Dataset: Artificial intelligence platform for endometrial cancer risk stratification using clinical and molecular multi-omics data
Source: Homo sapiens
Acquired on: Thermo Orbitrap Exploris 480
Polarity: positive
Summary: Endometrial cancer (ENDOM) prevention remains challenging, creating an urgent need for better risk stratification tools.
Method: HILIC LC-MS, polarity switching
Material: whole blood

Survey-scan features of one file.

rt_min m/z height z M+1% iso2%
6.08 1058.668 3.3e6 1 34 98
6.08 835.695 3.0e6 1 33 26
6.08 726.801 2.9e6 - - -
6.08 597.810 2.9e6 - - -
6.08 336.890 2.9e6 - - -
6.08 824.778 2.8e6 - - -
6.08 459.898 2.4e6 - - -
6.08 737.718 2.1e6 - - -
6.08 335.896 1.8e6 - - -
6.08 991.715 1.5e6 - - -
6.08 613.841 1.4e6 - - -
6.08 1029.652 1.4e6 1 57 -
6.08 1089.693 1.4e6 - - -
6.08 461.896 1.4e6 - - -
6.08 932.672 1.4e6 - - -
6.08 1156.646 1.3e6 1 32 -
6.08 981.660 1.3e6 1 60 -
6.08 569.786 1.3e6 - - -
6.08 1018.734 1.3e6 - - -
6.08 813.728 1.2e6 - - -
6.08 912.703 1.2e6 1 69 -
6.08 800.218 1.1e6 1 77 -
6.08 140.936 1.0e6 - - -
6.08 1087.696 1.0e6 - - -
6.08 898.195 1.0e6 - - -
6.08 751.229 9.9e5 - - -
6.08 797.760 8.5e5 - - -
6.08 919.159 8.3e5 - - -
6.08 855.161 8.0e5 - - -
6.08 403.854 7.9e5 - - -
6.08 610.851 7.7e5 - - -
6.08 829.239 7.6e5 - - -
6.08 819.186 7.5e5 - - -
6.08 1118.712 6.8e5 - - -
6.08 949.783 6.7e5 - - -
6.08 848.207 6.5e5 - - -
6.08 971.607 6.1e5 - - -
6.08 864.215 6.0e5 - - -
6.08 702.241 5.6e5 - - -
6.08 1022.731 5.5e5 - - -
6.08 1036.106 5.1e5 - - -
6.08 638.741 4.9e5 - - -
6.09 822.779 4.3e6 - - -
6.09 630.823 4.3e6 - - -
6.09 559.873 3.7e6 1 18 20
6.09 488.836 3.3e6 - - -
6.09 765.739 3.2e6 - - -
6.09 670.759 2.6e6 - - -
6.09 866.711 2.6e6 - - -
6.09 922.755 2.5e6 1 20 40
6.09 863.716 2.5e6 - - -
6.09 238.914 2.3e6 - - -
6.09 735.720 2.3e6 - - -
6.09 319.910 2.1e6 - - -
6.09 964.689 1.8e6 - - -
6.09 933.672 1.7e6 - - -
6.09 989.717 1.7e6 - - -
6.09 1158.644 1.6e6 - - -
6.09 963.693 1.2e6 - - -
6.09 948.183 1.2e6 - - -
6.09 849.206 1.2e6 1 49 -
6.09 873.630 1.0e6 - - -
6.09 1020.734 9.8e5 - - -
6.09 222.988 9.1e5 - - -
6.09 722.208 9.1e5 1 64 -
6.09 728.800 8.6e5 - - -
6.09 918.161 8.2e5 - - -
6.09 826.776 7.8e5 - - -
6.09 753.752 7.6e5 - - -
6.09 234.902 7.2e5 - - -
6.09 1016.656 7.1e5 - - -
6.09 980.661 7.0e5 - - -
6.09 414.897 6.9e5 - - -
6.09 612.809 6.7e5 - - -
6.09 270.064 6.7e5 - - -
6.09 781.250 6.3e5 - - -
6.09 721.209 6.2e5 - - -
6.09 1116.712 5.7e5 - - -
6.09 780.251 5.3e5 - - -
6.11 697.786 2.5e6 - - -
6.11 599.809 1.7e6 - - -
6.11 221.933 1.5e6 - - -
6.11 755.827 1.2e6 - - -
6.11 558.878 1.2e6 - - -
6.11 501.831 1.1e6 - - -
6.11 639.743 1.0e6 - - -
6.11 799.219 8.9e5 - - -
6.11 1071.582 8.3e5 - - -
6.11 840.152 6.9e5 - - -
6.11 938.129 6.5e5 - - -
6.11 933.169 6.3e5 - - -
6.11 588.900 6.0e5 - - -
6.11 86.909 5.9e5 - - -
6.11 541.767 5.7e5 - - -
6.11 595.735 5.5e5 - - -
6.12 265.942 2.7e6 - - -
6.12 176.865 1.8e6 - - -
6.12 1129.628 1.0e6 - - -
6.12 791.688 7.2e5 - - -
6.12 615.839 7.0e5 - - -
